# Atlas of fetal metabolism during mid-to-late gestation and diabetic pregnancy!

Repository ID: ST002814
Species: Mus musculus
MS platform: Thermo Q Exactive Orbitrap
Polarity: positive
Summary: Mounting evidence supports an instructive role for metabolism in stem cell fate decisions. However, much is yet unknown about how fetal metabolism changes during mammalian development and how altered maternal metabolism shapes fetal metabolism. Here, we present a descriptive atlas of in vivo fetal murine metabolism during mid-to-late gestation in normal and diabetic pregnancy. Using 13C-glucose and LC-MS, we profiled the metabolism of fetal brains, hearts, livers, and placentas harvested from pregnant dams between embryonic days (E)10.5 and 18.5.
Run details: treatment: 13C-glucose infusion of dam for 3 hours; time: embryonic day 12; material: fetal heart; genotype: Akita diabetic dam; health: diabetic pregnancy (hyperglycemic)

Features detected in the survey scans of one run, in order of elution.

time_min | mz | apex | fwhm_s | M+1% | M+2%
0.24 | 212.0507 | 2.3e4 | 27 | - | -
0.36 | 212.0595 | 6.8e4 | 34 | - | -
0.36 | 180.1127 | 4.2e3 | 30 | - | -
0.52 | 122.0963 | 4.1e3 | 23 | - | -
0.58 | 234.0640 | 7.3e3 | 44 | - | -
0.58 | 194.1534 | 6.1e3 | 41 | - | -
0.58 | 448.1445 | 4.3e3 | 24 | - | -
0.63 | 356.0143 | 4.3e3 | 37 | - | -
0.69 | 210.0717 | 5.2e3 | 20 | - | -
0.75 | 212.1151 | 2.4e4 | 30 | - | -
0.75 | 212.0745 | 2.3e4 | 34 | - | -
0.75 | 285.1798 | 4.2e3 | 37 | - | -
0.80 | 656.2499 | 6.7e3 | 64 | - | -
0.80 | 294.1323 | 5.6e3 | 17 | - | -
0.80 | 123.1167 | 5.6e3 | 37 | - | -
0.80 | 258.0539 | 4.8e3 | 47 | - | -
0.86 | 171.1851 | 1.0e4 | 54 | - | -
0.86 | 333.1883 | 4.2e3 | 24 | - | -
0.92 | 212.0096 | 2.2e4 | 13 | - | -
0.92 | 234.1705 | 6.5e3 | 20 | - | -
0.92 | 204.1591 | 4.9e3 | 41 | - | -
0.92 | 486.2791 | 4.2e3 | 31 | - | -
0.97 | 212.1274 | 7.5e4 | 27 | - | -
0.97 | 212.1735 | 3.1e4 | 27 | - | -
0.97 | 234.1144 | 8.1e3 | 27 | - | -
0.97 | 424.3614 | 5.2e3 | 24 | - | -
0.97 | 421.1980 | 5.1e3 | 54 | - | -
0.97 | 195.1124 | 4.6e3 | 20 | - | -
0.97 | 141.0654 | 4.5e3 | 51 | - | -
0.97 | 232.1900 | 3.9e3 | 31 | - | -
1.03 | 113.0597 | 5.4e3 | 44 | - | -
1.03 | 110.0600 | 4.9e3 | 17 | - | -
1.09 | 215.1382 | 5.1e3 | 27 | - | -
1.09 | 174.1485 | 4.9e3 | 24 | - | -
1.14 | 222.1117 | 5.1e3 | 61 | - | -
1.14 | 153.0502 | 5.0e3 | 41 | - | -
1.14 | 155.1174 | 4.7e3 | 20 | - | -
1.14 | 201.1479 | 4.5e3 | 47 | - | -
1.20 | 212.1049 | 6.2e4 | 54 | - | -
1.20 | 212.0133 | 4.9e4 | 27 | - | -
1.20 | 260.1482 | 4.5e3 | 47 | - | -
1.20 | 141.0505 | 4.3e3 | 37 | - | -
1.20 | 155.0810 | 4.2e3 | 27 | - | -
1.45 | 491.7951 | 2.1e5 | 12 | - | -
1.54 | 858.5970 | 2.5e5 | 19 | - | -
1.54 | 424.3621 | 2.2e5 | 16 | - | -
1.59 | 97.1003 | 2.4e5 | 11 | - | -
1.63 | 105.0697 | 2.0e5 | 14 | - | -
1.73 | 229.1428 | 2.4e5 | 22 | - | -
1.77 | 211.1323 | 2.5e5 | 22 | - | -
1.77 | 240.2313 | 2.4e5 | 22 | - | -
1.77 | 172.1690 | 2.4e5 | 25 | - | -
1.77 | 280.1953 | 2.4e5 | 31 | - | -
1.77 | 279.2308 | 2.3e5 | 22 | - | -
1.77 | 199.1797 | 1.8e5 | 31 | - | -
1.82 | 433.1486 | 2.4e5 | 16 | - | -
1.82 | 262.1640 | 2.4e5 | 11 | - | -
1.82 | 245.1856 | 2.4e5 | 16 | - | -
1.82 | 115.0753 | 2.3e5 | 19 | - | -
1.82 | 227.1269 | 1.7e5 | 28 | - | -
1.95 | 201.1118 | 2.1e5 | 17 | - | -
2.00 | 226.1431 | 1.8e5 | 17 | - | -
2.04 | 169.0854 | 1.3e5 | 24 | - | -
2.09 | 124.0867 | 1.5e5 | 18 | - | -
2.09 | 383.3254 | 1.5e5 | 52 | - | -
2.09 | 351.5765 | 1.2e5 | 15 | - | -
2.09 | 193.0925 | 7.6e4 | 21 | - | -
2.15 | 168.1225 | 2.4e5 | 28 | - | -
2.15 | 206.1383 | 1.6e5 | 30 | - | -
2.15 | 283.2259 | 1.5e5 | 31 | - | -
2.15 | 162.1120 | 1.2e5 | 40 | - | -
2.15 | 467.2778 | 9.0e4 | 34 | - | -
2.15 | 138.0910 | 7.9e4 | 15 | - | -
2.20 | 156.1015 | 1.8e5 | 65 | - | -
2.20 | 280.1397 | 1.5e5 | 34 | - | -
2.20 | 460.2804 | 1.3e5 | 12 | - | -
2.20 | 382.2998 | 1.3e5 | 21 | - | -
2.20 | 172.0964 | 1.2e5 | 68 | - | -
2.20 | 377.3444 | 1.1e5 | 37 | - | -
2.20 | 200.1151 | 9.3e4 | 24 | - | -
2.20 | 200.0698 | 8.1e4 | 21 | - | -
2.24 | 174.0547 | 1.2e5 | 24 | - | -
2.24 | 637.3023 | 1.2e5 | 21 | - | -
2.24 | 296.2940 | 8.4e4 | 28 | - | -
2.29 | 299.0996 | 1.7e5 | 37 | - | -
2.29 | 296.0977 | 1.3e5 | 40 | - | -
2.29 | 192.0684 | 1.3e5 | 49 | - | -
2.29 | 525.3729 | 5.4e4 | 22 | - | -
2.35 | 282.3130 | 1.7e5 | 16 | - | -
2.35 | 280.3897 | 1.1e5 | 28 | - | -
2.35 | 100.0759 | 9.0e4 | 49 | - | -
2.35 | 189.1310 | 8.1e4 | 40 | - | -
2.35 | 441.1505 | 6.3e4 | 34 | - | -
2.40 | 86.0604 | 9.0e4 | 119 | - | -
2.40 | 127.0559 | 5.3e4 | 38 | - | -
2.40 | 173.1167 | 5.1e4 | 25 | - | -
2.40 | 585.5308 | 4.6e4 | 25 | - | -
2.45 | 204.1225 | 2.1e5 | 68 | - | -
2.45 | 223.1169 | 1.7e5 | 43 | - | -
2.45 | 240.1430 | 1.5e5 | 46 | - | -
2.45 | 161.0916 | 8.5e4 | 37 | - | -
2.45 | 146.0597 | 5.9e4 | 19 | - | -
2.45 | 433.3295 | 4.9e4 | 300 | - | -
2.50 | 404.3257 | 9.4e4 | 28 | - | -
2.50 | 132.1017 | 8.3e4 | 34 | - | -
2.50 | 270.2418 | 5.3e4 | 16 | - | -
2.50 | 207.1232 | 4.4e4 | 97 | - | -
2.50 | 131.0700 | 4.0e4 | 25 | - | -
2.56 | 400.2428 | 1.3e5 | 302 | - | -
2.56 | 234.1329 | 1.2e5 | 65 | - | -
2.56 | 170.0920 | 8.6e4 | 41 | - | -
2.56 | 167.0923 | 6.6e4 | 31 | - | -
2.56 | 332.3301 | 6.1e4 | 28 | - | -
2.56 | 323.1093 | 5.6e4 | 28 | - | -
2.56 | 261.1202 | 5.5e4 | 158 | - | -
2.56 | 141.0767 | 4.9e4 | 19 | - | -
2.56 | 189.1129 | 4.9e4 | 146 | - | -
2.56 | 217.1064 | 4.7e4 | 139 | - | -
2.56 | 225.1114 | 4.1e4 | 22 | - | -
2.56 | 150.0580 | 3.7e4 | 22 | - | -
2.61 | 157.0967 | 3.4e4 | 22 | - | -
2.66 | 97.0399 | 1.4e5 | 22 | - | -
2.66 | 138.0546 | 1.0e5 | 50 | - | -
2.66 | 188.0914 | 8.1e4 | 62 | - | -
2.66 | 176.1276 | 7.5e4 | 44 | - | -
2.66 | 120.0655 | 7.4e4 | 47 | - | -
2.66 | 154.0495 | 6.8e4 | 28 | - | -
2.66 | 420.3174 | 4.7e4 | 224 | - | -
2.66 | 123.0706 | 4.7e4 | 16 | - | -
2.66 | 173.0805 | 3.5e4 | 50 | - | -
2.66 | 230.1018 | 3.5e4 | 25 | - | -
2.71 | 139.0499 | 1.7e5 | 43 | - | -
2.71 | 262.0233 | 1.5e5 | 47 | - | -
2.71 | 250.0928 | 1.4e5 | 28 | - | -
2.71 | 159.1124 | 8.0e4 | 75 | - | -
2.71 | 166.1070 | 7.6e4 | 41 | - | -
2.71 | 136.0212 | 6.4e4 | 75 | - | -
2.71 | 147.0760 | 5.4e4 | 25 | - | -
2.71 | 248.1691 | 5.2e4 | 176 | - | -
2.71 | 212.1043 | 4.9e4 | 12 | - | -
2.71 | 280.3877 | 4.6e4 | 44 | - | -
2.76 | 174.1120 | 1.4e5 | 62 | - | -
2.76 | 210.0790 | 9.6e4 | 41 | - | -
2.76 | 146.9799 | 7.7e4 | 208 | - | -
2.76 | 190.0494 | 6.7e4 | 72 | - | -
2.76 | 146.0718 | 6.4e4 | 40 | - | -
2.76 | 204.0685 | 6.2e4 | 41 | - | -
2.76 | 185.0974 | 6.2e4 | 28 | - | -
2.76 | 112.0757 | 5.8e4 | 44 | - | -
2.76 | 212.0833 | 5.7e4 | 25 | - | -
2.82 | 380.0857 | 1.4e5 | 56 | - | -
2.82 | 179.0633 | 3.4e4 | 111 | - | -
2.82 | 260.1484 | 2.7e4 | 12 | - | -
2.86 | 124.0392 | 1.8e5 | 50 | - | -
2.86 | 144.9818 | 1.7e5 | 199 | - | -
2.86 | 118.1226 | 1.0e5 | 40 | - | -
2.86 | 189.1230 | 8.5e4 | 62 | - | -
2.86 | 212.0114 | 3.8e4 | 31 | - | -
2.86 | 518.3376 | 3.7e4 | 18 | - | -
2.86 | 260.1595 | 3.2e4 | 34 | - | -
2.86 | 232.1171 | 3.1e4 | 40 | - | -
2.86 | 154.0607 | 2.5e4 | 31 | - | -
2.92 | 240.1012 | 1.6e5 | 40 | - | -
2.92 | 168.0651 | 1.5e5 | 31 | - | -
2.92 | 282.2142 | 1.2e5 | 37 | - | -
2.92 | 170.0807 | 1.1e5 | 56 | - | -
2.92 | 252.1084 | 4.6e4 | 37 | - | -
2.92 | 591.3617 | 4.1e4 | 15 | - | -
2.92 | 245.1489 | 3.7e4 | 113 | - | -
2.92 | 331.2831 | 3.4e4 | 44 | - | -
2.92 | 801.5489 | 3.2e4 | 22 | - | -
2.92 | 812.6075 | 3.1e4 | 19 | - | -
2.97 | 282.3253 | 2.2e5 | 18 | - | -
2.97 | 140.0338 | 1.9e5 | 37 | - | -
2.97 | 282.2910 | 1.7e5 | 31 | - | -
2.97 | 309.3251 | 1.3e5 | 50 | 25 | -
2.97 | 168.1015 | 1.3e5 | 47 | - | -
2.97 | 304.2988 | 1.1e5 | 50 | - | -
2.97 | 219.0178 | 1.0e5 | 46 | - | -
2.97 | 286.1024 | 5.5e4 | 43 | - | -
2.97 | 232.1906 | 2.6e4 | 44 | - | -
2.97 | 149.1169 | 2.2e4 | 101 | - | -
3.02 | 282.2433 | 1.1e5 | 40 | - | -
3.02 | 282.3431 | 9.6e4 | 37 | - | -
3.02 | 220.0825 | 7.2e4 | 25 | - | -
3.02 | 282.2091 | 7.1e4 | 44 | - | -
3.02 | 280.1370 | 4.8e4 | 25 | - | -
3.02 | 203.1020 | 4.4e4 | 47 | - | -
3.02 | 206.0805 | 4.1e4 | 47 | - | -
3.02 | 451.1628 | 4.1e4 | 16 | - | -
3.02 | 283.1532 | 3.6e4 | 25 | - | -
3.02 | 221.0147 | 3.1e4 | 47 | - | -
3.02 | 198.1119 | 2.6e4 | 15 | - | -
3.02 | 592.5837 | 2.1e4 | 16 | - | -
3.07 | 276.1798 | 1.3e5 | 72 | 19 | -
3.07 | 282.3129 | 1.1e5 | 31 | - | -
3.07 | 283.2978 | 7.0e4 | 21 | - | -
3.07 | 116.0706 | 6.8e4 | 100 | - | -
3.07 | 219.1334 | 6.8e4 | 53 | - | -
3.07 | 101.0599 | 4.7e4 | 47 | - | -
